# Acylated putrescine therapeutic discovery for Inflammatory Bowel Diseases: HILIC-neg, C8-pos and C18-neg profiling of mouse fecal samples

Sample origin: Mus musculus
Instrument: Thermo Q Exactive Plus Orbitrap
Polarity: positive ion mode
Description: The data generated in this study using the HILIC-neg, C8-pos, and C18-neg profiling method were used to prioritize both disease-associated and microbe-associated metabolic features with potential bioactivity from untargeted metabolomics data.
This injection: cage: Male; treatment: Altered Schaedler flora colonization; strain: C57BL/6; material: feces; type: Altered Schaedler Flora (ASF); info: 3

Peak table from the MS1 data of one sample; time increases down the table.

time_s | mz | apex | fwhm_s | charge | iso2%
534 | 584.525 | 2.7e5 | 4 | - | -
534 | 842.672 | 9.7e5 | 4 | 1 | 20
534 | 705.413 | 7.8e5 | 3 | 2 | -
534 | 814.506 | 2.7e5 | 6 | - | -
534 | 632.227 | 7.6e5 | 9 | 2 | -
534 | 589.480 | 3.1e5 | 5 | 1 | -
535 | 837.293 | 4.3e5 | 9 | - | -
535 | 602.426 | 5.6e5 | 6 | - | -
535 | 706.417 | 2.3e5 | 5 | - | -
535 | 826.638 | 4.7e5 | 4 | 1 | 16
535 | 716.281 | 2.5e5 | 4 | - | -
535 | 668.499 | 3.0e5 | 7 | - | -
536 | 601.423 | 1.3e6 | 6 | - | -
536 | 763.569 | 3.5e5 | 4 | 1 | 20
536 | 837.627 | 2.5e5 | 9 | - | -
537 | 613.423 | 7.6e5 | 5 | 1 | -
537 | 668.751 | 4.1e5 | 7 | - | -
537 | 577.481 | 3.9e5 | 5 | 1 | -
537 | 385.383 | 2.7e5 | 6 | 1 | -
537 | 750.543 | 2.6e5 | 3 | - | -
537 | 669.002 | 3.5e5 | 8 | - | -
537 | 657.995 | 3.1e5 | 7 | - | -
537 | 610.484 | 2.9e5 | 4 | 1 | -
537 | 545.491 | 6.5e5 | 3 | 1 | -
537 | 705.274 | 2.7e5 | 6 | 2 | -
538 | 808.583 | 1.3e6 | 4 | 1 | -
538 | 523.509 | 1.3e6 | 3 | 1 | -
538 | 505.498 | 4.9e5 | 5 | 1 | -
538 | 554.551 | 3.7e5 | 4 | - | -
538 | 580.530 | 2.7e5 | 3 | 1 | -
538 | 657.494 | 2.6e5 | 5 | - | -
538 | 652.660 | 2.5e5 | 3 | 1 | -
538 | 769.593 | 2.4e5 | 3 | - | -
538 | 744.554 | 8.4e5 | 4 | 1 | 14
538 | 646.487 | 5.7e5 | 6 | - | -
538 | 563.504 | 4.4e5 | 4 | 1 | -
539 | 720.590 | 3.4e5 | 4 | 1 | -
539 | 657.744 | 3.9e5 | 7 | - | -
539 | 590.549 | 3.8e5 | 3 | 1 | -
539 | 718.574 | 3.6e5 | 4 | 1 | -
539 | 646.738 | 5.9e5 | 9 | 2 | -
539 | 568.567 | 4.0e5 | 6 | 1 | -
539 | 676.528 | 3.6e5 | 4 | 1 | -
540 | 856.640 | 3.1e5 | 8 | - | -
540 | 852.654 | 2.5e5 | 3 | - | -
540 | 768.554 | 3.1e5 | 3 | 1 | -
540 | 694.268 | 2.7e5 | 7 | 2 | -
540 | 683.262 | 2.7e5 | 8 | 2 | -
541 | 855.971 | 2.9e5 | 8 | 3 | -
541 | 737.554 | 7.9e5 | 4 | 1 | 14
541 | 575.503 | 8.0e5 | 5 | 1 | -
541 | 646.989 | 4.9e5 | 7 | - | -
541 | 732.599 | 2.8e5 | 4 | 1 | -
541 | 369.352 | 2.4e5 | 2 | 1 | -
541 | 651.568 | 2.6e5 | 3 | 1 | -
542 | 774.601 | 3.7e5 | 5 | 1 | -
542 | 672.254 | 3.7e5 | 6 | - | -
542 | 314.277 | 2.7e5 | 5 | - | -
542 | 566.551 | 2.5e5 | 6 | 1 | -
542 | 337.274 | 5.3e5 | 3 | 1 | -
542 | 614.554 | 2.9e5 | 9 | - | -
542 | 593.515 | 2.4e5 | 4 | - | -
542 | 983.876 | 7.7e5 | 3 | - | -
542 | 612.592 | 3.2e5 | 5 | 1 | -
542 | 864.654 | 2.3e5 | 3 | - | -
543 | 550.218 | 2.3e5 | 3 | 1 | 29
543 | 984.879 | 5.7e5 | 3 | 1 | 9
543 | 504.478 | 3.0e5 | 3 | 1 | -
543 | 634.574 | 2.6e5 | 4 | 1 | -
544 | 699.414 | 6.6e5 | 3 | 2 | -
544 | 495.418 | 6.4e5 | 4 | 1 | 8
544 | 366.140 | 3.4e5 | 5 | 1 | -
544 | 790.559 | 2.8e5 | 6 | - | -
544 | 875.653 | 2.6e5 | 8 | - | -
544 | 702.601 | 2.4e5 | 3 | 1 | -
545 | 661.499 | 4.1e5 | 5 | - | -
545 | 632.559 | 2.5e5 | 4 | 1 | -
545 | 661.248 | 4.4e5 | 8 | - | -
545 | 829.525 | 2.9e5 | 4 | 1 | -
546 | 746.606 | 5.9e5 | 5 | 1 | -
546 | 828.521 | 5.3e5 | 4 | - | -
546 | 399.399 | 5.2e5 | 5 | 1 | -
546 | 592.449 | 2.7e5 | 3 | - | -
547 | 702.543 | 1.3e6 | 4 | 1 | 12
547 | 744.590 | 9.4e5 | 4 | 1 | -
547 | 762.601 | 1.1e6 | 3 | 1 | 16
547 | 475.415 | 1.1e6 | 4 | 1 | 6
547 | 419.352 | 4.5e5 | 3 | 1 | -
547 | 569.433 | 4.2e5 | 3 | 1 | -
547 | 660.997 | 3.5e5 | 7 | - | -
547 | 589.531 | 2.9e5 | 3 | 1 | -
547 | 531.477 | 2.6e5 | 4 | 1 | -
547 | 812.617 | 1.2e6 | 4 | 1 | 13
547 | 656.619 | 6.0e5 | 4 | 1 | -
547 | 624.499 | 2.9e5 | 5 | 1 | -
548 | 758.614 | 1.1e6 | 4 | 1 | 14
548 | 509.530 | 2.4e5 | 3 | 1 | -
548 | 578.530 | 3.7e5 | 4 | 1 | -
549 | 676.010 | 3.3e5 | 8 | - | -
549 | 601.519 | 8.5e5 | 4 | 1 | 16
549 | 339.289 | 5.0e5 | 4 | - | -
549 | 337.273 | 4.8e5 | 3 | 1 | -
549 | 619.529 | 5.3e5 | 3 | 1 | -
549 | 686.765 | 2.5e5 | 5 | - | -
550 | 697.505 | 2.8e5 | 4 | - | -
550 | 899.521 | 2.3e5 | 5 | 1 | -
550 | 675.759 | 3.4e5 | 7 | - | -
550 | 736.543 | 6.8e5 | 4 | 1 | 15
550 | 1000.788 | 5.7e5 | 4 | 1 | 26
550 | 708.510 | 5.0e5 | 4 | 1 | -
550 | 607.390 | 4.9e5 | 2 | - | -
550 | 674.439 | 4.8e5 | 4 | 2 | -
550 | 762.559 | 4.2e5 | 4 | - | -
550 | 728.947 | 2.3e5 | 1 | 2 | -
550 | 654.604 | 2.3e5 | 3 | - | -
550 | 701.409 | 1.0e6 | 5 | 1 | -
550 | 327.078 | 3.1e5 | 4 | 1 | -
551 | 898.518 | 3.5e5 | 5 | - | -
551 | 735.590 | 3.4e5 | 5 | 1 | -
551 | 683.637 | 2.8e5 | 3 | 1 | -
552 | 600.556 | 8.7e5 | 6 | 1 | -
552 | 655.566 | 3.1e5 | 4 | 1 | -
552 | 682.634 | 5.3e5 | 4 | - | -
552 | 607.470 | 4.2e5 | 6 | - | -
552 | 950.541 | 3.4e5 | 5 | - | -
552 | 554.551 | 2.9e5 | 6 | - | -
553 | 949.538 | 3.4e5 | 3 | - | -
553 | 674.515 | 5.1e5 | 3 | 1 | 14
554 | 949.873 | 4.2e5 | 5 | 3 | -
555 | 802.677 | 1.1e6 | 4 | 1 | 15
555 | 706.422 | 7.4e5 | 3 | 2 | -
555 | 746.570 | 5.7e5 | 4 | 1 | -
555 | 688.609 | 4.9e5 | 6 | 1 | 13
555 | 728.559 | 4.0e5 | 5 | 1 | -
555 | 629.512 | 2.6e5 | 4 | 1 | -
555 | 810.599 | 3.2e5 | 3 | 1 | -
555 | 752.560 | 3.9e5 | 4 | 1 | -
555 | 366.140 | 3.8e5 | 4 | 1 | -
556 | 761.606 | 4.2e5 | 3 | - | -
556 | 668.656 | 2.6e5 | 4 | 1 | -
557 | 679.604 | 5.9e5 | 4 | 1 | -
557 | 851.679 | 2.3e5 | 3 | 1 | -
558 | 656.619 | 1.2e6 | 4 | 1 | 11
558 | 678.601 | 1.2e6 | 4 | - | -
558 | 850.675 | 3.9e5 | 4 | - | -
559 | 817.613 | 3.6e5 | 3 | 1 | 24
559 | 633.486 | 7.8e5 | 4 | 1 | 13
559 | 577.519 | 6.3e5 | 5 | - | -
559 | 1006.741 | 4.2e5 | 3 | 1 | 24
559 | 339.289 | 3.7e5 | 4 | 1 | -
559 | 805.680 | 2.3e5 | 3 | - | -
560 | 822.644 | 6.0e5 | 3 | 1 | -
560 | 428.425 | 5.8e5 | 4 | 1 | -
560 | 670.635 | 4.9e5 | 3 | 1 | -
560 | 800.661 | 3.8e5 | 3 | 1 | -
560 | 814.633 | 2.5e5 | 6 | 1 | -
560 | 598.462 | 7.4e5 | 3 | 1 | 14
560 | 411.399 | 3.9e5 | 4 | 1 | -
560 | 581.436 | 2.5e5 | 3 | 1 | -
561 | 603.418 | 4.6e5 | 4 | 1 | -
561 | 369.352 | 2.6e5 | 2 | - | -
561 | 545.509 | 4.8e5 | 3 | 1 | -
561 | 682.635 | 1.3e6 | 4 | 1 | 12
561 | 594.563 | 3.6e5 | 3 | 1 | -
562 | 704.617 | 1.3e6 | 4 | 1 | 11
562 | 598.560 | 8.1e5 | 4 | 1 | 23
562 | 552.514 | 2.6e5 | 3 | 1 | -
562 | 599.501 | 3.0e5 | 4 | 1 | -
562 | 858.705 | 2.4e5 | 4 | - | -
563 | 492.478 | 6.0e5 | 4 | 1 | -
563 | 601.517 | 4.4e5 | 4 | 1 | -
563 | 683.598 | 2.9e5 | 6 | - | -
563 | 568.567 | 1.4e6 | 4 | 1 | 9
563 | 551.540 | 6.5e5 | 4 | 1 | 8
563 | 880.686 | 3.6e5 | 3 | 1 | -
563 | 831.696 | 2.6e5 | 4 | - | -
563 | 533.530 | 2.3e5 | 4 | - | -
563 | 605.512 | 2.9e5 | 5 | 1 | -
563 | 573.522 | 2.3e5 | 4 | 1 | -
564 | 866.670 | 7.1e5 | 3 | 1 | -
564 | 803.664 | 5.3e5 | 4 | 1 | -
564 | 579.534 | 3.5e5 | 5 | - | -
564 | 497.433 | 2.6e5 | 4 | - | -
564 | 578.530 | 4.6e5 | 5 | - | -
564 | 596.598 | 5.3e5 | 7 | 1 | 7
564 | 844.688 | 4.7e5 | 3 | 1 | -
564 | 618.580 | 4.0e5 | 4 | 1 | -
566 | 765.585 | 3.7e5 | 3 | - | -
566 | 545.509 | 6.2e5 | 3 | 1 | 13
566 | 339.289 | 4.1e5 | 3 | 1 | -
567 | 838.675 | 1.2e6 | 4 | 1 | 18
567 | 585.501 | 9.1e5 | 4 | 1 | 14
567 | 816.693 | 8.5e5 | 3 | 1 | 16
567 | 659.502 | 1.1e6 | 5 | 1 | -
567 | 652.588 | 1.1e6 | 4 | 1 | 12
567 | 603.535 | 3.7e5 | 5 | - | -
567 | 594.582 | 3.5e5 | 4 | 1 | -
569 | 640.624 | 1.3e6 | 4 | 1 | 11
569 | 662.606 | 1.2e6 | 4 | 1 | 10
569 | 642.586 | 7.1e5 | 5 | 1 | 13
